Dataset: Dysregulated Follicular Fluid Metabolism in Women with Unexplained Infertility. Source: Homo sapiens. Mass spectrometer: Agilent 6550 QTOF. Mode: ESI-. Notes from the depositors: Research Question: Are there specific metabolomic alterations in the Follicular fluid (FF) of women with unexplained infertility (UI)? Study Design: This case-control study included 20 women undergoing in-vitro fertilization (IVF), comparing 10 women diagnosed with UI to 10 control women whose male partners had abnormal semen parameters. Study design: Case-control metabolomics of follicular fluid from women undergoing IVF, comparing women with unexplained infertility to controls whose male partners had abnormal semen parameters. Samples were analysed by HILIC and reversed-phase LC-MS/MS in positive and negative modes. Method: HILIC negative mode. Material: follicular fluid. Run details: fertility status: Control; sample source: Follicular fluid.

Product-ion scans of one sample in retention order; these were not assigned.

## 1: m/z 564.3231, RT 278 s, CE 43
152.993 / 59; 168.038 / 88; 224.066 / 201; 279.228 / 999; 280.231 / 219; 281.243 / 608;
282.245 / 116; 283.258 / 231

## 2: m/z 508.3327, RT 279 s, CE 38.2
152.992 / 67; 168.038 / 71; 224.064 / 127; 227.194 / 53; 242.983 / 34; 245.987 / 32;
282.241 / 40; 283.218 / 57; 283.259 / 999; 284.262 / 163

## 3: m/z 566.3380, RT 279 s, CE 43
152.993 / 48; 168.040 / 94; 224.066 / 217; 242.076 / 47; 281.201 / 32; 281.243 / 763;
282.247 / 187; 283.260 / 999; 284.262 / 182; 315.248 / 59

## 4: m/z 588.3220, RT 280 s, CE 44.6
110.877 / 95; 118.990 / 160; 126.019 / 87; 140.993 / 125; 145.997 / 131; 152.994 / 122;
166.095 / 103; 168.025 / 154; 168.036 / 117; 169.075 / 86; 224.065 / 480; 242.070 / 98;
257.221 / 100; 275.107 / 85; 290.987 / 136; 291.983 / 82; 303.229 / 599; 304.231 / 138;
304.280 / 96; 305.242 / 999; 306.220 / 95; 306.247 / 176; 307.258 / 102; 320.009 / 145;
330.977 / 87; 417.005 / 90; 465.997 / 85; 511.363 / 91

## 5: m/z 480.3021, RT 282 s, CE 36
152.993 / 40; 168.040 / 62; 224.064 / 76; 255.228 / 999; 256.232 / 146

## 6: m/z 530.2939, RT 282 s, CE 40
224.064 / 107; 255.228 / 999; 256.232 / 181

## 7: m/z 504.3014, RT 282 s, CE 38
104.974 / 32; 114.072 / 30; 125.002 / 35; 152.992 / 183; 156.116 / 53; 168.038 / 79;
183.101 / 33; 224.066 / 234; 251.070 / 42; 261.962 / 40; 261.984 / 36; 279.228 / 999;
280.232 / 357; 281.243 / 461; 282.246 / 48; 283.259 / 148; 338.993 / 40; 342.000 / 33;
368.961 / 40; 416.984 / 34; 425.344 / 49; 487.935 / 37

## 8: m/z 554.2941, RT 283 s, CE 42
129.083 / 39; 152.993 / 111; 168.039 / 96; 224.035 / 37; 224.066 / 204; 225.067 / 44;
225.214 / 30; 236.010 / 37; 242.073 / 43; 255.232 / 35; 279.228 / 999; 280.232 / 264;
281.244 / 475; 282.248 / 81; 283.256 / 158; 388.975 / 31; 549.658 / 34

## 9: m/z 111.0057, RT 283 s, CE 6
110.965 / 418; 110.994 / 267; 111.004 / 999

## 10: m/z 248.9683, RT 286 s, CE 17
106.978 / 24; 119.006 / 24; 119.044 / 26; 178.991 / 25; 248.968 / 999

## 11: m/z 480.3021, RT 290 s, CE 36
168.038 / 57; 171.137 / 56; 231.019 / 33; 235.166 / 44; 248.161 / 33; 250.148 / 32;
255.228 / 999; 256.230 / 159; 290.983 / 50; 295.014 / 35; 409.297 / 32

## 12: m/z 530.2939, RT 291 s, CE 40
180.986 / 32; 224.063 / 106; 225.068 / 30; 226.066 / 30; 242.073 / 30; 255.228 / 999;
256.233 / 111; 272.223 / 35; 311.176 / 36

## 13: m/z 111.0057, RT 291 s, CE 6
111.006 / 999

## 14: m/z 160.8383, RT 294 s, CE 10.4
114.992 / 200; 116.036 / 51; 118.029 / 906; 119.009 / 555; 119.033 / 221; 140.992 / 297;
143.035 / 332; 160.837 / 999

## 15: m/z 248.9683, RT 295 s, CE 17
109.037 / 12; 199.023 / 20; 202.987 / 12; 229.988 / 21; 248.968 / 999

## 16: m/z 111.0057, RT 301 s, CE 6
111.005 / 999

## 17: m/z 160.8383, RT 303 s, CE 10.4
118.025 / 694; 160.839 / 999

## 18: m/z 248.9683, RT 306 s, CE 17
102.989 / 30; 116.990 / 34; 161.050 / 14; 166.990 / 23; 176.896 / 28; 205.036 / 12;
210.981 / 13; 232.057 / 10; 248.968 / 999

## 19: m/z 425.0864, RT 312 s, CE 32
111.006 / 999; 112.009 / 79; 125.022 / 37; 125.039 / 42; 136.984 / 96; 143.031 / 51;
154.995 / 70; 155.998 / 35; 169.010 / 102; 169.030 / 45; 175.040 / 114; 219.049 / 33;
255.227 / 53

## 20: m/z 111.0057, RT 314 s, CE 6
111.006 / 999

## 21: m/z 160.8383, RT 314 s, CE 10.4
118.005 / 384; 118.024 / 143; 119.042 / 486; 160.838 / 999

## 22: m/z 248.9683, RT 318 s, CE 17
102.997 / 42; 108.986 / 28; 109.030 / 26; 126.012 / 23; 137.992 / 14; 162.046 / 12;
179.033 / 7; 189.023 / 25; 200.997 / 10; 217.007 / 27; 221.985 / 19; 231.787 / 6;
248.969 / 999

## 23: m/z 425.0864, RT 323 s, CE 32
111.006 / 999; 112.010 / 48; 136.985 / 48; 137.003 / 55; 154.994 / 129; 169.010 / 106;
175.040 / 132

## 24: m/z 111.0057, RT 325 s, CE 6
106.974 / 165; 111.006 / 999

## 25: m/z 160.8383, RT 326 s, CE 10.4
117.057 / 84; 118.026 / 999; 119.031 / 148; 119.046 / 116; 145.884 / 205; 160.839 / 822

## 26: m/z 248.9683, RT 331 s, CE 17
131.009 / 24; 155.027 / 26; 159.005 / 6; 164.042 / 16; 204.022 / 6; 231.005 / 32;
231.030 / 14; 248.968 / 999

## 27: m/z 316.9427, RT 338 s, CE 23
112.983 / 999; 113.986 / 76

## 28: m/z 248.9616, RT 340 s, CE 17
102.982 / 71; 112.983 / 999; 210.976 / 88; 217.969 / 62; 228.981 / 52

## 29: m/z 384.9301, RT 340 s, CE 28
112.983 / 999

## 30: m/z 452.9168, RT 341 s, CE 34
112.983 / 999

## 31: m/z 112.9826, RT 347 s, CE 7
112.984 / 999

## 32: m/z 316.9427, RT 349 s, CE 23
112.983 / 999; 113.986 / 81; 142.992 / 35; 146.002 / 84; 172.997 / 40; 210.017 / 34;
216.172 / 30; 220.084 / 50; 230.998 / 34; 256.953 / 33; 289.984 / 32; 298.008 / 33

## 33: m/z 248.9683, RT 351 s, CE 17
112.982 / 101; 113.982 / 25; 140.970 / 22; 149.000 / 11; 163.063 / 28; 181.106 / 46;
200.987 / 25; 224.112 / 37; 228.986 / 31; 229.008 / 5; 233.997 / 19; 248.968 / 999

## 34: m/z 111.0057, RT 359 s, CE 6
111.006 / 999

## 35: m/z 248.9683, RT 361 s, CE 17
118.919 / 35; 119.011 / 40; 123.051 / 21; 133.993 / 17; 135.077 / 13; 138.925 / 32;
153.009 / 40; 153.022 / 16; 161.024 / 33; 161.993 / 18; 162.028 / 25; 162.039 / 11;
163.031 / 19; 165.011 / 12; 179.975 / 12; 186.023 / 26; 189.013 / 22; 195.020 / 17;
200.974 / 21; 248.968 / 999

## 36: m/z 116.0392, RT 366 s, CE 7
106.431 / 999

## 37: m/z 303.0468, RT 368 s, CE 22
101.017 / 74; 102.997 / 61; 110.983 / 56; 111.005 / 75; 116.032 / 571; 117.035 / 47;
117.051 / 64; 129.056 / 46; 130.062 / 85; 159.085 / 32; 181.069 / 33; 186.033 / 33;
201.098 / 145; 203.079 / 652; 204.083 / 167; 245.088 / 999; 246.092 / 51; 254.982 / 78;
285.955 / 43

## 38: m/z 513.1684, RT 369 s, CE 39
116.034 / 412; 117.047 / 32; 129.056 / 93; 152.029 / 39; 159.088 / 47; 182.982 / 35;
183.086 / 32; 186.050 / 74; 201.100 / 84; 203.078 / 999; 204.082 / 156; 222.011 / 44;
245.089 / 553; 246.092 / 48; 249.061 / 31; 250.990 / 59; 255.228 / 31; 267.070 / 115;
282.988 / 49; 328.012 / 31; 396.986 / 31

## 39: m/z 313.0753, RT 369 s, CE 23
111.006 / 92; 116.032 / 575; 116.048 / 412; 116.992 / 154; 117.051 / 101; 123.024 / 121;
129.043 / 113; 129.056 / 306; 130.064 / 208; 131.069 / 64; 134.021 / 156; 140.104 / 108;
142.061 / 108; 191.010 / 68; 200.090 / 179; 201.098 / 293; 203.078 / 999; 204.079 / 188;
209.079 / 156; 225.061 / 155; 239.063 / 81; 245.067 / 101; 245.088 / 939; 246.092 / 124;
267.058 / 108; 269.076 / 79; 270.022 / 81; 296.986 / 76

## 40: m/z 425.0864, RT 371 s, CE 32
111.006 / 999; 112.009 / 85; 116.032 / 225; 116.046 / 78; 136.985 / 76; 142.062 / 31;
154.980 / 35; 154.994 / 110; 169.011 / 63; 175.040 / 113; 201.098 / 120; 203.078 / 529;
204.082 / 99; 245.089 / 218

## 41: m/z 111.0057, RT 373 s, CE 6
111.006 / 999

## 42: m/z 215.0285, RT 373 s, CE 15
101.020 / 740; 119.014 / 308; 129.095 / 694; 150.992 / 771; 170.023 / 284; 172.008 / 220;
173.036 / 748; 175.026 / 523; 176.041 / 319; 185.031 / 710; 189.996 / 999; 190.990 / 406;
199.016 / 236; 199.057 / 604

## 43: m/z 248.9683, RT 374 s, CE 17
101.017 / 87; 138.018 / 16; 140.018 / 33; 144.040 / 18; 144.989 / 27; 157.028 / 56;
160.044 / 10; 161.015 / 58; 162.055 / 26; 177.856 / 16; 202.987 / 27; 207.000 / 26;
207.020 / 14; 208.988 / 48; 228.981 / 14; 230.982 / 20; 248.968 / 999

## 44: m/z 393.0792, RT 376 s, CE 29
111.006 / 999; 112.009 / 78; 113.020 / 43; 125.022 / 35; 154.994 / 73; 169.013 / 76

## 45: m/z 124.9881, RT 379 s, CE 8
106.978 / 154; 107.003 / 16; 122.972 / 16; 124.989 / 999

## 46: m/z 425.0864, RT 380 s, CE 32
111.005 / 999; 112.007 / 58; 136.985 / 77; 154.995 / 75; 169.014 / 95; 175.037 / 77

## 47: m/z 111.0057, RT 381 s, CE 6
111.005 / 999

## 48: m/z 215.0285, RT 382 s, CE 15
115.901 / 410; 118.976 / 211; 128.992 / 464; 130.047 / 580; 140.992 / 604; 142.980 / 610;
148.016 / 408; 153.125 / 297; 156.936 / 338; 160.891 / 464; 194.952 / 999; 199.839 / 504

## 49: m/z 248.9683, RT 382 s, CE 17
108.988 / 11; 113.021 / 27; 118.037 / 29; 118.987 / 7; 119.014 / 8; 120.974 / 25;
124.978 / 26; 142.048 / 18; 148.070 / 32; 162.010 / 16; 164.994 / 45; 166.060 / 11;
182.992 / 15; 190.096 / 27; 190.988 / 6; 207.025 / 7; 217.972 / 8; 222.942 / 31;
222.997 / 21; 247.059 / 16; 248.967 / 999

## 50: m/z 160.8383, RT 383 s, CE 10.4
101.020 / 89; 107.014 / 171; 118.026 / 514; 119.014 / 153; 119.030 / 296; 122.018 / 67;
131.031 / 481; 160.838 / 999

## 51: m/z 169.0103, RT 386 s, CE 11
107.008 / 60; 108.017 / 58; 120.990 / 100; 122.982 / 52; 124.012 / 90; 125.021 / 999;
126.015 / 148; 128.021 / 58; 132.869 / 74; 134.861 / 202; 151.000 / 78; 169.010 / 330
